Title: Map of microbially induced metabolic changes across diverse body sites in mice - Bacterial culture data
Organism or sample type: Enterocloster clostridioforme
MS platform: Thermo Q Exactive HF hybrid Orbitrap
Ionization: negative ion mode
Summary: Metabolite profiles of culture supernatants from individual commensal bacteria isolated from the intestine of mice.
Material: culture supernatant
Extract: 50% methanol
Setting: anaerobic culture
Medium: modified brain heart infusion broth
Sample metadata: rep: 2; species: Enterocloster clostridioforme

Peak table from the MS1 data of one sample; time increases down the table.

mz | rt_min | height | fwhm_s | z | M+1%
255.821 | 5.48 | 1.5e4 | 7 | - | -
206.788 | 5.48 | 1.4e4 | 5 | - | -
104.929 | 5.48 | 1.3e4 | 46 | - | -
302.977 | 5.48 | 1.1e4 | 4 | - | -
274.056 | 5.49 | 9.1e4 | 6 | 1 | 10
220.766 | 5.49 | 8.5e4 | 4 | - | -
180.813 | 5.49 | 5.6e4 | 7 | - | -
226.760 | 5.49 | 2.8e4 | 4 | - | -
443.140 | 5.49 | 1.7e4 | 4 | - | -
148.904 | 5.49 | 1.2e4 | 6 | - | -
190.887 | 5.49 | 9.4e3 | 75 | - | -
305.080 | 5.50 | 8.0e4 | 4 | - | -
328.150 | 5.50 | 4.8e4 | 6 | 1 | 15
204.790 | 5.50 | 2.4e4 | 5 | - | -
206.788 | 5.50 | 1.5e4 | 4 | - | -
208.786 | 5.50 | 1.4e4 | 5 | - | -
146.906 | 5.50 | 1.3e4 | 5 | - | -
344.127 | 5.50 | 1.1e4 | 4 | - | -
265.043 | 5.51 | 6.0e4 | 5 | 1 | 8
287.123 | 5.51 | 4.1e4 | 7 | 1 | 13
369.176 | 5.51 | 2.8e4 | 4 | - | -
171.029 | 5.51 | 1.7e4 | 7 | - | -
342.985 | 5.51 | 1.0e4 | 4 | - | -
296.037 | 5.51 | 9.9e3 | 6 | - | -
160.841 | 5.53 | 7.3e4 | 10 | - | -
225.087 | 5.53 | 3.8e4 | 32 | - | -
164.835 | 5.53 | 1.9e4 | 10 | - | -
290.102 | 5.53 | 1.9e4 | 7 | - | -
422.137 | 5.53 | 1.3e4 | 9 | - | -
271.129 | 5.53 | 1.1e4 | 7 | - | -
222.043 | 5.53 | 1.0e4 | 6 | - | -
277.154 | 5.53 | 1.0e4 | 4 | - | -
162.838 | 5.54 | 7.3e4 | 10 | - | -
183.847 | 5.54 | 3.8e4 | 11 | - | -
185.844 | 5.54 | 1.9e4 | 13 | - | -
139.984 | 5.54 | 1.7e4 | 5 | - | -
260.022 | 5.54 | 1.2e4 | 5 | - | -
90.933 | 5.55 | 8.4e4 | 60 | - | -
184.108 | 5.55 | 5.1e4 | 5 | - | -
270.145 | 5.55 | 2.2e4 | 8 | - | -
385.150 | 5.55 | 1.6e4 | 5 | - | -
230.113 | 5.55 | 1.3e4 | 5 | - | -
269.124 | 5.55 | 1.1e4 | 5 | - | -
324.080 | 5.57 | 2.5e4 | 5 | - | -
243.134 | 5.57 | 2.3e4 | 10 | - | -
566.281 | 5.57 | 1.4e4 | 5 | - | -
174.040 | 5.58 | 7.7e4 | 7 | 1 | 7
243.170 | 5.58 | 4.7e4 | 5 | - | -
250.059 | 5.58 | 3.4e4 | 5 | - | -
503.213 | 5.58 | 2.9e4 | 4 | - | -
526.232 | 5.58 | 2.2e4 | 6 | 1 | 24
388.171 | 5.58 | 1.9e4 | 4 | - | -
351.092 | 5.58 | 1.4e4 | 11 | - | -
125.035 | 5.58 | 1.1e4 | 8 | - | -
360.012 | 5.58 | 9.6e3 | 5 | - | -
366.126 | 5.58 | 9.4e3 | 4 | - | -
196.072 | 5.59 | 9.1e4 | 5 | 1 | 8
282.069 | 5.59 | 4.0e4 | 5 | - | -
92.929 | 5.59 | 2.8e4 | 29 | - | -
299.098 | 5.59 | 2.1e4 | 5 | - | -
260.087 | 5.59 | 1.7e4 | 6 | - | -
194.996 | 5.59 | 1.5e4 | 4 | - | -
113.035 | 5.59 | 1.0e4 | 6 | - | -
427.254 | 5.59 | 9.8e3 | 8 | - | -
443.192 | 5.59 | 9.6e3 | 4 | - | -
252.056 | 5.59 | 9.5e3 | 5 | - | -
441.233 | 5.60 | 1.8e4 | 5 | - | -
288.119 | 5.60 | 1.1e4 | 5 | - | -
375.139 | 5.62 | 1.5e4 | 18 | - | -
329.134 | 5.62 | 1.0e4 | 6 | - | -
392.142 | 5.63 | 5.2e4 | 4 | 1 | 15
130.929 | 5.63 | 1.3e4 | 5 | - | -
406.137 | 5.63 | 1.1e4 | 3 | - | -
270.108 | 5.63 | 9.2e3 | 6 | - | -
259.092 | 5.64 | 3.4e4 | 6 | - | -
82.946 | 5.64 | 1.7e4 | 3 | - | -
159.866 | 5.64 | 1.3e4 | 42 | - | -
84.943 | 5.64 | 1.1e4 | 4 | - | -
453.197 | 5.64 | 9.7e3 | 5 | - | -
185.949 | 5.65 | 1.9e4 | 5 | - | -
146.982 | 5.65 | 1.5e4 | 33 | - | -
307.059 | 5.65 | 1.0e4 | 4 | - | -
352.111 | 5.65 | 9.9e3 | 5 | - | -
342.165 | 5.67 | 8.4e4 | 5 | 1 | 15
227.078 | 5.67 | 4.2e4 | 6 | - | -
291.097 | 5.67 | 3.7e4 | 7 | 1 | 12
157.870 | 5.67 | 3.0e4 | 47 | - | -
190.017 | 5.67 | 1.1e4 | 7 | - | -
306.106 | 5.67 | 1.1e4 | 5 | - | -
433.112 | 5.67 | 9.9e3 | 3 | - | -
227.049 | 5.68 | 4.1e4 | 4 | - | -
368.192 | 5.68 | 3.0e4 | 5 | 1 | 21
453.208 | 5.68 | 2.8e4 | 5 | 1 | 15
404.169 | 5.68 | 2.6e4 | 4 | - | -
414.198 | 5.68 | 2.6e4 | 5 | - | -
166.054 | 5.69 | 6.5e4 | 72 | - | -
425.202 | 5.69 | 6.1e4 | 5 | 1 | 20
173.056 | 5.69 | 5.5e4 | 8 | 1 | 7
376.150 | 5.69 | 4.1e4 | 4 | 1 | 18
98.972 | 5.69 | 3.3e4 | 42 | - | -
263.102 | 5.69 | 2.6e4 | 5 | - | -
188.056 | 5.69 | 2.3e4 | 6 | - | -
216.050 | 5.69 | 1.6e4 | 5 | - | -
273.144 | 5.69 | 1.3e4 | 8 | - | -
263.139 | 5.69 | 9.8e3 | 4 | - | -
425.239 | 5.70 | 3.3e4 | 5 | - | -
140.985 | 5.70 | 2.7e4 | 77 | - | -
305.098 | 5.70 | 1.1e4 | 8 | - | -
257.113 | 5.72 | 2.1e4 | 6 | - | -
156.077 | 5.72 | 9.4e3 | 5 | - | -
332.124 | 5.73 | 9.0e4 | 5 | 1 | 15
275.069 | 5.73 | 1.1e4 | 5 | - | -
302.134 | 5.73 | 1.0e4 | 8 | - | -
217.047 | 5.74 | 6.2e4 | 15 | 1 | 8
227.076 | 5.74 | 5.5e4 | 12 | 1 | 8
320.074 | 5.74 | 5.5e4 | 56 | - | -
260.915 | 5.74 | 3.9e4 | 52 | - | -
185.949 | 5.74 | 2.0e4 | 5 | - | -
159.868 | 5.74 | 1.9e4 | 30 | - | -
249.805 | 5.74 | 1.3e4 | 30 | - | -
432.028 | 5.74 | 1.3e4 | 25 | - | -
156.877 | 5.74 | 1.2e4 | 28 | - | -
101.980 | 5.76 | 1.7e4 | 30 | - | -
112.051 | 5.77 | 3.3e4 | 5 | - | -
204.050 | 5.77 | 1.6e4 | 7 | - | -
113.035 | 5.77 | 1.5e4 | 6 | - | -
174.001 | 5.77 | 1.1e4 | 27 | - | -
374.210 | 5.77 | 1.1e4 | 7 | - | -
179.879 | 5.77 | 1.0e4 | 34 | - | -
271.102 | 5.78 | 3.3e4 | 9 | - | -
182.074 | 5.78 | 2.8e4 | 16 | - | -
219.044 | 5.78 | 1.9e4 | 17 | - | -
322.072 | 5.78 | 1.9e4 | 42 | - | -
262.910 | 5.78 | 1.7e4 | 30 | - | -
308.983 | 5.78 | 1.2e4 | 17 | - | -
124.062 | 5.78 | 1.2e4 | 8 | - | -
159.040 | 5.78 | 9.9e3 | 13 | - | -
331.103 | 5.79 | 5.4e4 | 30 | 1 | 7
157.025 | 5.79 | 4.2e4 | 6 | - | -
284.098 | 5.79 | 3.5e4 | 77 | - | -
362.134 | 5.79 | 3.0e4 | 4 | - | -
228.798 | 5.79 | 2.9e4 | 49 | - | -
162.067 | 5.79 | 2.6e4 | 40 | - | -
152.057 | 5.79 | 1.8e4 | 9 | - | -
388.062 | 5.79 | 1.3e4 | 32 | - | -
254.012 | 5.79 | 1.3e4 | 5 | - | -
396.210 | 5.79 | 9.9e3 | 5 | - | -
355.161 | 5.79 | 9.6e3 | 8 | - | -
332.099 | 5.81 | 6.6e4 | 62 | - | -
163.060 | 5.81 | 5.1e4 | 115 | 1 | 7
427.218 | 5.81 | 3.9e4 | 5 | 1 | 21
261.108 | 5.81 | 3.1e4 | 6 | - | -
273.108 | 5.81 | 1.4e4 | 5 | - | -
198.076 | 5.81 | 1.2e4 | 7 | - | -
297.142 | 5.81 | 9.2e3 | 5 | - | -
374.207 | 5.82 | 4.5e4 | 25 | 1 | 23
295.140 | 5.82 | 1.5e4 | 5 | - | -
269.149 | 5.82 | 1.3e4 | 5 | - | -
413.239 | 5.82 | 1.2e4 | 5 | - | -
154.996 | 5.82 | 1.1e4 | 36 | - | -
426.234 | 5.82 | 1.1e4 | 6 | - | -
410.153 | 5.82 | 9.2e3 | 5 | - | -
359.084 | 5.83 | 7.6e4 | 4 | 1 | 14
425.239 | 5.83 | 6.5e4 | 5 | 1 | 20
438.111 | 5.83 | 4.3e4 | 6 | 1 | 22
369.176 | 5.83 | 3.4e4 | 5 | 1 | 20
468.244 | 5.83 | 1.6e4 | 6 | - | -
378.163 | 5.83 | 1.4e4 | 5 | - | -
283.092 | 5.83 | 9.5e3 | 6 | - | -
427.072 | 5.83 | 9.4e3 | 4 | - | -
158.045 | 5.84 | 1.4e4 | 8 | - | -
439.291 | 5.84 | 1.1e4 | 13 | - | -
437.027 | 5.84 | 9.6e3 | 3 | - | -
328.186 | 5.86 | 3.2e4 | 5 | - | -
136.861 | 5.86 | 3.1e4 | 30 | - | -
376.150 | 5.86 | 2.8e4 | 5 | - | -
392.142 | 5.86 | 2.8e4 | 5 | - | -
185.949 | 5.86 | 2.4e4 | 6 | - | -
404.144 | 5.86 | 1.8e4 | 4 | - | -
138.860 | 5.86 | 1.3e4 | 21 | - | -
137.986 | 5.86 | 1.2e4 | 6 | - | -
262.038 | 5.86 | 1.1e4 | 5 | - | -
260.040 | 5.86 | 1.1e4 | 7 | - | -
189.051 | 5.87 | 3.7e4 | 5 | - | -
227.078 | 5.87 | 3.4e4 | 5 | - | -
316.096 | 5.87 | 1.9e4 | 5 | - | -
146.045 | 5.87 | 1.8e4 | 6 | - | -
333.129 | 5.87 | 1.4e4 | 6 | - | -
438.147 | 5.87 | 1.1e4 | 4 | - | -
113.008 | 5.87 | 1.0e4 | 15 | - | -
257.113 | 5.88 | 9.0e4 | 7 | 1 | 12
396.137 | 5.88 | 4.0e4 | 5 | 1 | 16
350.132 | 5.88 | 2.9e4 | 5 | - | -
187.072 | 5.88 | 2.3e4 | 7 | - | -
376.222 | 5.88 | 2.1e4 | 4 | - | -
364.126 | 5.88 | 1.8e4 | 5 | - | -
124.001 | 5.88 | 1.6e4 | 27 | - | -
428.074 | 5.88 | 1.3e4 | 5 | - | -
87.008 | 5.89 | 9.1e4 | 26 | - | -
360.122 | 5.89 | 1.7e4 | 4 | - | -
338.857 | 5.89 | 1.6e4 | 33 | - | -
326.109 | 5.89 | 1.4e4 | 5 | - | -
277.069 | 5.89 | 1.1e4 | 5 | - | -
316.165 | 5.89 | 1.0e4 | 5 | - | -
309.080 | 5.89 | 9.6e3 | 5 | - | -
189.931 | 5.91 | 3.6e4 | 30 | - | -
170.870 | 5.91 | 1.2e4 | 20 | - | -
145.941 | 5.92 | 2.3e4 | 30 | - | -
356.145 | 5.93 | 6.7e4 | 5 | 1 | 17
94.995 | 5.93 | 1.7e4 | 5 | - | -
498.015 | 5.93 | 1.4e4 | 28 | - | -
378.127 | 5.93 | 1.0e4 | 4 | - | -
430.028 | 5.94 | 3.6e4 | 29 | 1 | 14
240.910 | 5.94 | 2.3e4 | 26 | - | -
634.268 | 5.94 | 1.9e4 | 4 | - | -
538.359 | 5.94 | 1.1e4 | 4 | - | -
126.880 | 5.94 | 1.0e4 | 12 | - | -
207.918 | 5.94 | 9.9e3 | 26 | - | -
180.899 | 5.96 | 8.2e4 | 27 | - | -
182.896 | 5.96 | 2.4e4 | 25 | - | -
439.218 | 5.96 | 1.9e4 | 5 | - | -
256.935 | 5.96 | 1.1e4 | 28 | - | -
334.151 | 5.97 | 7.3e4 | 5 | 1 | 15
136.909 | 5.97 | 4.2e4 | 23 | - | -
185.949 | 5.97 | 2.9e4 | 15 | - | -
285.111 | 5.97 | 1.9e4 | 5 | - | -
215.066 | 5.97 | 1.8e4 | 6 | - | -
269.130 | 5.97 | 1.4e4 | 3 | - | -
144.959 | 5.97 | 1.3e4 | 23 | - | -
342.129 | 5.97 | 1.1e4 | 5 | - | -
138.906 | 5.97 | 1.1e4 | 27 | - | -
347.033 | 5.97 | 1.0e4 | 5 | - | -
250.132 | 5.97 | 9.9e3 | 5 | - | -
516.181 | 5.98 | 3.5e4 | 5 | 1 | 18
339.166 | 5.98 | 2.1e4 | 8 | 1 | 18
482.260 | 5.98 | 1.6e4 | 4 | - | -
243.097 | 5.98 | 1.5e4 | 7 | - | -
144.977 | 5.98 | 1.1e4 | 40 | - | -
129.019 | 6.00 | 7.2e4 | 5 | - | -
228.062 | 6.00 | 5.6e4 | 5 | 1 | 8
173.008 | 6.00 | 4.2e4 | 5 | - | -
262.092 | 6.00 | 3.1e4 | 5 | - | -
85.029 | 6.00 | 2.3e4 | 5 | - | -
362.134 | 6.00 | 2.0e4 | 4 | - | -
194.990 | 6.00 | 1.6e4 | 5 | - | -
264.071 | 6.00 | 1.6e4 | 9 | - | -
215.032 | 6.00 | 1.3e4 | 8 | - | -
463.179 | 6.01 | 2.9e4 | 5 | 1 | 22
314.134 | 6.01 | 2.5e4 | 5 | - | -
413.275 | 6.01 | 1.2e4 | 7 | - | -
327.129 | 6.02 | 8.7e4 | 5 | 1 | 16
129.016 | 6.02 | 2.1e4 | 17 | - | -
186.113 | 6.02 | 2.0e4 | 10 | - | -
269.087 | 6.02 | 1.0e4 | 9 | - | -
229.118 | 6.03 | 4.2e4 | 7 | 1 | 9
465.158 | 6.03 | 2.0e4 | 5 | - | -
296.124 | 6.03 | 9.5e3 | 8 | - | -
336.857 | 6.05 | 4.2e4 | 21 | - | -
404.144 | 6.05 | 1.5e4 | 4 | - | -
493.262 | 6.05 | 1.5e4 | 5 | - | -
360.122 | 6.05 | 1.4e4 | 5 | - | -
404.844 | 6.05 | 1.1e4 | 24 | - | -
296.064 | 6.06 | 1.4e4 | 28 | - | -
204.042 | 6.06 | 9.3e3 | 14 | - | -
144.943 | 6.07 | 7.1e4 | 26 | - | -
355.161 | 6.07 | 5.0e4 | 5 | 1 | 16
553.122 | 6.07 | 3.5e4 | 5 | 1 | 21
92.920 | 6.07 | 1.1e4 | 25 | - | -
259.056 | 6.07 | 1.1e4 | 8 | - | -
314.207 | 6.08 | 8.7e4 | 5 | 1 | 17
491.153 | 6.08 | 6.7e4 | 5 | 1 | 28
235.925 | 6.08 | 5.9e4 | 88 | - | -
360.195 | 6.08 | 3.8e4 | 5 | 1 | 26
543.166 | 6.08 | 3.2e4 | 5 | 1 | 24
559.140 | 6.08 | 2.2e4 | 5 | 1 | 25
253.082 | 6.08 | 2.2e4 | 17 | - | -
192.932 | 6.08 | 1.8e4 | 30 | - | -
454.194 | 6.08 | 1.7e4 | 5 | - | -
259.129 | 6.08 | 1.4e4 | 12 | - | -
468.244 | 6.10 | 1.4e4 | 5 | - | -
100.953 | 6.10 | 1.1e4 | 33 | - | -
295.126 | 6.11 | 5.9e4 | 4 | 1 | 10
147.938 | 6.11 | 2.6e4 | 26 | - | -
311.100 | 6.11 | 1.9e4 | 4 | - | -
396.212 | 6.11 | 1.0e4 | 4 | - | -
369.176 | 6.12 | 4.5e4 | 4 | 1 | 20
378.127 | 6.12 | 3.0e4 | 4 | - | -
118.930 | 6.12 | 1.4e4 | 17 | - | -
172.985 | 6.12 | 1.3e4 | 14 | - | -
98.906 | 6.12 | 1.3e4 | 20 | - | -
394.100 | 6.12 | 1.2e4 | 4 | - | -
201.037 | 6.12 | 1.2e4 | 15 | - | -
399.187 | 6.12 | 1.1e4 | 5 | - | -
388.117 | 6.13 | 3.4e4 | 4 | - | -
414.064 | 6.13 | 3.2e4 | 17 | 1 | 15
362.134 | 6.13 | 1.7e4 | 4 | - | -
299.097 | 6.13 | 1.4e4 | 6 | - | -
392.217 | 6.13 | 1.2e4 | 4 | - | -
358.850 | 6.13 | 9.5e3 | 14 | - | -
306.093 | 6.15 | 2.6e4 | 16 | - | -
571.273 | 6.15 | 1.6e4 | 6 | 1 | 40
408.210 | 6.15 | 1.2e4 | 14 | - | -
229.045 | 6.16 | 4.2e4 | 5 | 1 | 9
191.928 | 6.16 | 3.8e4 | 26 | - | -
112.962 | 6.16 | 2.4e4 | 3 | - | -
274.889 | 6.16 | 2.3e4 | 16 | - | -
472.831 | 6.16 | 1.1e4 | 28 | - | -
207.930 | 6.16 | 1.0e4 | 32 | - | -
251.027 | 6.16 | 9.7e3 | 6 | - | -
242.077 | 6.17 | 2.2e4 | 8 | - | -
228.062 | 6.17 | 2.1e4 | 6 | - | -
207.050 | 6.17 | 1.1e4 | 74 | - | -
150.055 | 6.18 | 4.3e4 | 13 | - | -
391.172 | 6.18 | 1.8e4 | 4 | - | -
459.154 | 6.20 | 5.7e4 | 4 | 1 | 17
352.161 | 6.20 | 2.6e4 | 4 | - | -
481.135 | 6.20 | 1.4e4 | 4 | - | -
426.836 | 6.20 | 1.4e4 | 14 | - | -
166.050 | 6.20 | 1.0e4 | 16 | - | -
303.134 | 6.21 | 1.3e4 | 4 | - | -
84.990 | 6.22 | 8.7e4 | 24 | - | -
342.876 | 6.22 | 6.8e4 | 17 | - | -
253.043 | 6.22 | 5.3e4 | 5 | - | -
113.007 | 6.22 | 4.5e4 | 3 | - | -
299.918 | 6.22 | 2.6e4 | 71 | 1 | 17
273.072 | 6.22 | 2.1e4 | 7 | - | -
350.132 | 6.22 | 1.8e4 | 3 | - | -
363.113 | 6.22 | 1.7e4 | 5 | - | -
321.030 | 6.22 | 1.5e4 | 5 | - | -
395.892 | 6.22 | 1.2e4 | 6 | - | -
342.129 | 6.22 | 1.1e4 | 3 | - | -
396.137 | 6.23 | 2.7e4 | 4 | 1 | 19
267.091 | 6.23 | 2.3e4 | 5 | - | -
303.061 | 6.23 | 1.2e4 | 5 | - | -
316.873 | 6.23 | 1.1e4 | 28 | - | -
112.963 | 6.24 | 8.4e4 | 5 | - | -
283.119 | 6.24 | 3.9e4 | 5 | 1 | 17
112.975 | 6.24 | 1.5e4 | 3 | - | -
92.007 | 6.24 | 1.2e4 | 88 | - | -
123.911 | 6.25 | 3.0e4 | 11 | - | -
146.908 | 6.25 | 1.6e4 | 27 | - | -
129.975 | 6.26 | 3.2e4 | 32 | - | -
151.996 | 6.26 | 3.1e4 | 31 | - | -
182.873 | 6.26 | 3.0e4 | 32 | - | -
112.975 | 6.26 | 2.1e4 | 3 | - | -
243.061 | 6.26 | 1.0e4 | 5 | - | -
478.850 | 6.27 | 4.8e4 | 26 | - | -
634.322 | 6.27 | 3.0e4 | 7 | 1 | 30
328.902 | 6.27 | 2.7e4 | 28 | - | -
394.194 | 6.27 | 2.3e4 | 23 | 1 | 22
256.919 | 6.27 | 2.0e4 | 33 | - | -
194.891 | 6.27 | 1.4e4 | 30 | - | -
165.902 | 6.27 | 1.3e4 | 13 | - | -
702.309 | 6.27 | 1.2e4 | 6 | - | -
494.824 | 6.27 | 1.1e4 | 14 | - | -
121.913 | 6.30 | 8.4e4 | 14 | - | -
104.953 | 6.30 | 7.4e4 | 13 | - | -
123.911 | 6.30 | 3.5e4 | 4 | - | -
358.179 | 6.30 | 1.6e4 | 22 | - | -
400.086 | 6.30 | 1.3e4 | 14 | - | -
251.803 | 6.30 | 1.0e4 | 18 | - | -
224.998 | 6.31 | 2.7e4 | 28 | - | -
249.804 | 6.31 | 1.7e4 | 29 | - | -
425.202 | 6.31 | 1.6e4 | 4 | - | -
190.842 | 6.31 | 1.4e4 | 4 | - | -
562.811 | 6.31 | 1.2e4 | 11 | - | -
362.134 | 6.31 | 1.1e4 | 4 | - | -
630.798 | 6.31 | 1.0e4 | 13 | - | -
399.090 | 6.31 | 1.0e4 | 16 | - | -
314.134 | 6.32 | 4.1e4 | 4 | - | -
287.970 | 6.32 | 3.0e4 | 26 | - | -
112.993 | 6.32 | 2.8e4 | 6 | - | -
396.889 | 6.32 | 2.7e4 | 23 | - | -
423.944 | 6.32 | 1.4e4 | 6 | - | -
179.879 | 6.32 | 1.4e4 | 27 | - | -
398.885 | 6.32 | 1.3e4 | 25 | - | -
112.665 | 6.32 | 1.2e4 | 11 | - | -
439.918 | 6.32 | 9.5e3 | 10 | - | -
507.905 | 6.32 | 9.2e3 | 14 | - | -
113.007 | 6.33 | 7.5e4 | 4 | - | -
112.975 | 6.33 | 2.5e4 | 3 | - | -
316.165 | 6.33 | 1.7e4 | 4 | - | -
662.827 | 6.33 | 9.5e3 | 12 | - | -
444.933 | 6.33 | 9.4e3 | 9 | - | -
180.876 | 6.34 | 6.6e4 | 65 | 1 | 11
356.006 | 6.34 | 4.5e4 | 3 | - | -
112.995 | 6.34 | 2.9e4 | 7 | - | -
344.217 | 6.34 | 1.4e4 | 5 | - | -
491.931 | 6.34 | 1.2e4 | 15 | - | -
113.009 | 6.35 | 6.6e4 | 3 | - | -
401.911 | 6.35 | 4.4e4 | 6 | - | -
248.886 | 6.35 | 2.4e4 | 3 | - | -
682.811 | 6.35 | 2.1e4 | 22 | - | -
180.927 | 6.35 | 1.7e4 | 4 | - | -
316.841 | 6.35 | 1.4e4 | 3 | - | -
300.119 | 6.35 | 9.6e3 | 4 | - | -
112.975 | 6.36 | 4.1e4 | 3 | 3 | 37
112.995 | 6.36 | 3.3e4 | 3 | - | -
112.977 | 6.36 | 3.1e4 | 6 | - | -
249.032 | 6.36 | 2.3e4 | 7 | - | -
